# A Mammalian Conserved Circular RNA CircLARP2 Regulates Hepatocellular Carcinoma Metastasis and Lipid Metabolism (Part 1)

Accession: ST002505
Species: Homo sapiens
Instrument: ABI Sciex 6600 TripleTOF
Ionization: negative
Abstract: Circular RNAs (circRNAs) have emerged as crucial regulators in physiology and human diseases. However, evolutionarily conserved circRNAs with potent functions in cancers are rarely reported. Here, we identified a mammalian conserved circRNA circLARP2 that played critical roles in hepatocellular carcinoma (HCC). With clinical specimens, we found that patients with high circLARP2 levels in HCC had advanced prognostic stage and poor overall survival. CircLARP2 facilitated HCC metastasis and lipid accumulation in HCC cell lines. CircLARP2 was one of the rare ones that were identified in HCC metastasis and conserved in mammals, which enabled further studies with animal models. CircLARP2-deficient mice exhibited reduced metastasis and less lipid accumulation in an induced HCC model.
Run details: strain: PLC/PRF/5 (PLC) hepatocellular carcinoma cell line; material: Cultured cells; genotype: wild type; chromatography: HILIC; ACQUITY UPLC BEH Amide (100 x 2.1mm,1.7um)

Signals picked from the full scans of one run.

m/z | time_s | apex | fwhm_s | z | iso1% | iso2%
330.098 | 250 | 2.0e3 | 7 | - | - | -
263.039 | 250 | 2.0e3 | 5 | - | - | -
180.040 | 250 | 1.3e3 | 6 | - | - | -
160.061 | 251 | 2.8e3 | 9 | - | - | -
655.226 | 251 | 2.1e3 | 7 | 1 | 56 | -
280.103 | 251 | 2.0e3 | 8 | - | - | -
117.019 | 251 | 1.5e3 | 6 | - | - | -
510.269 | 251 | 1.1e3 | 5 | - | - | -
101.025 | 251 | 9.9e2 | 3 | - | - | -
275.052 | 251 | 5.9e3 | 6 | - | - | -
102.056 | 251 | 3.7e3 | 6 | - | - | -
419.145 | 251 | 3.3e3 | 5 | 1 | 23 | -
128.036 | 251 | 1.9e3 | 6 | - | - | -
417.156 | 251 | 1.8e3 | 5 | - | - | -
202.451 | 251 | 1.1e3 | 7 | - | - | -
306.083 | 251 | 8.9e2 | 6 | - | - | -
642.210 | 251 | 8.9e2 | 5 | - | - | -
248.031 | 252 | 3.5e3 | 3 | - | - | -
1151.701 | 252 | 2.0e3 | 5 | 1 | 68 | -
467.110 | 252 | 1.9e3 | 10 | - | - | -
629.224 | 252 | 1.5e3 | 9 | 1 | 31 | -
269.090 | 252 | 1.3e3 | 6 | - | - | -
405.138 | 252 | 9.9e2 | 3 | - | - | -
74.026 | 252 | 8.7e2 | 9 | - | - | -
344.135 | 253 | 5.1e3 | 9 | - | - | -
202.071 | 253 | 4.2e3 | 11 | - | - | -
378.118 | 253 | 3.1e3 | 5 | 1 | 20 | 18
352.139 | 253 | 3.0e3 | 7 | - | - | -
291.100 | 253 | 2.7e3 | 5 | - | - | -
263.036 | 253 | 1.8e3 | 7 | - | - | -
250.026 | 253 | 1.5e3 | 6 | - | - | -
145.594 | 253 | 1.4e3 | 4 | - | - | -
101.023 | 253 | 1.3e3 | 3 | - | - | -
128.071 | 253 | 1.1e3 | 6 | - | - | -
489.108 | 253 | 1.0e3 | 9 | - | - | -
185.154 | 253 | 9.2e2 | 12 | - | - | -
585.298 | 253 | 2.3e3 | 4 | - | - | -
189.483 | 253 | 1.9e3 | 7 | - | - | -
149.047 | 253 | 1.5e3 | 9 | - | - | -
336.129 | 253 | 1.1e3 | 7 | - | - | -
393.131 | 253 | 1.1e3 | 3 | - | - | -
356.161 | 254 | 5.9e3 | 7 | - | - | -
317.149 | 254 | 5.9e3 | 8 | - | - | -
261.042 | 254 | 5.0e3 | 12 | - | - | -
282.083 | 254 | 3.6e3 | 6 | - | - | -
288.061 | 254 | 3.2e3 | 9 | 1 | 22 | -
487.105 | 254 | 2.7e3 | 3 | - | - | -
236.081 | 254 | 2.6e3 | 5 | - | - | -
192.052 | 254 | 1.8e3 | 4 | - | - | -
503.212 | 254 | 1.1e3 | 5 | - | - | -
277.012 | 254 | 9.3e2 | 8 | - | - | -
356.156 | 255 | 5.3e3 | 7 | - | - | -
310.148 | 255 | 5.1e3 | 6 | 1 | 10 | -
161.046 | 255 | 3.5e3 | 11 | - | - | -
383.146 | 255 | 2.3e3 | 5 | - | - | -
354.105 | 255 | 2.1e3 | 3 | - | - | -
353.185 | 255 | 1.8e3 | 4 | - | - | -
155.046 | 255 | 1.8e3 | 9 | - | - | -
284.077 | 255 | 1.1e3 | 16 | - | - | -
359.150 | 255 | 2.5e3 | 3 | - | - | -
333.124 | 256 | 2.3e3 | 6 | - | - | -
283.031 | 256 | 1.8e3 | 8 | - | - | -
402.140 | 256 | 1.4e3 | 7 | - | - | -
131.033 | 256 | 9.6e2 | 4 | - | - | -
509.241 | 256 | 8.7e2 | 5 | - | - | -
277.073 | 257 | 4.7e3 | 8 | - | - | -
299.139 | 257 | 2.9e3 | 5 | - | - | -
410.131 | 257 | 2.8e3 | 8 | - | - | -
76.969 | 257 | 1.8e3 | 8 | - | - | -
170.078 | 257 | 1.5e3 | 3 | - | - | -
71.015 | 257 | 1.2e3 | 12 | - | - | -
509.230 | 257 | 8.9e2 | 5 | - | - | -
706.380 | 257 | 2.1e3 | 4 | - | - | -
222.028 | 257 | 1.8e3 | 8 | - | - | -
316.154 | 257 | 1.2e3 | 6 | - | - | -
205.052 | 257 | 1.1e3 | 5 | - | - | -
162.842 | 257 | 1.0e3 | 6 | - | - | -
264.092 | 257 | 8.5e2 | 6 | - | - | -
188.046 | 258 | 1.8e3 | 8 | - | - | -
155.085 | 258 | 1.1e3 | 5 | - | - | -
255.229 | 258 | 1.0e3 | 6 | - | - | -
318.145 | 259 | 1.6e3 | 3 | - | - | -
199.072 | 259 | 5.4e3 | 5 | 1 | 20 | -
160.841 | 259 | 1.3e3 | 6 | - | - | -
365.087 | 259 | 1.2e3 | 6 | - | - | -
401.200 | 259 | 1.2e3 | 3 | - | - | -
100.039 | 259 | 9.0e2 | 4 | - | - | -
152.035 | 259 | 8.5e2 | 16 | - | - | -
310.111 | 260 | 4.6e3 | 5 | - | - | -
246.078 | 260 | 1.5e3 | 5 | - | - | -
248.970 | 260 | 1.0e3 | 4 | - | - | -
442.230 | 260 | 9.7e2 | 4 | - | - | -
162.023 | 260 | 8.6e2 | 8 | - | - | -
201.088 | 261 | 5.8e3 | 4 | - | - | -
219.174 | 261 | 1.1e3 | 5 | - | - | -
101.026 | 261 | 9.2e2 | 7 | - | - | -
353.102 | 261 | 5.1e3 | 2 | - | - | -
307.086 | 261 | 4.7e3 | 5 | - | - | -
160.060 | 261 | 3.3e3 | 4 | - | - | -
202.072 | 261 | 3.1e3 | 3 | - | - | -
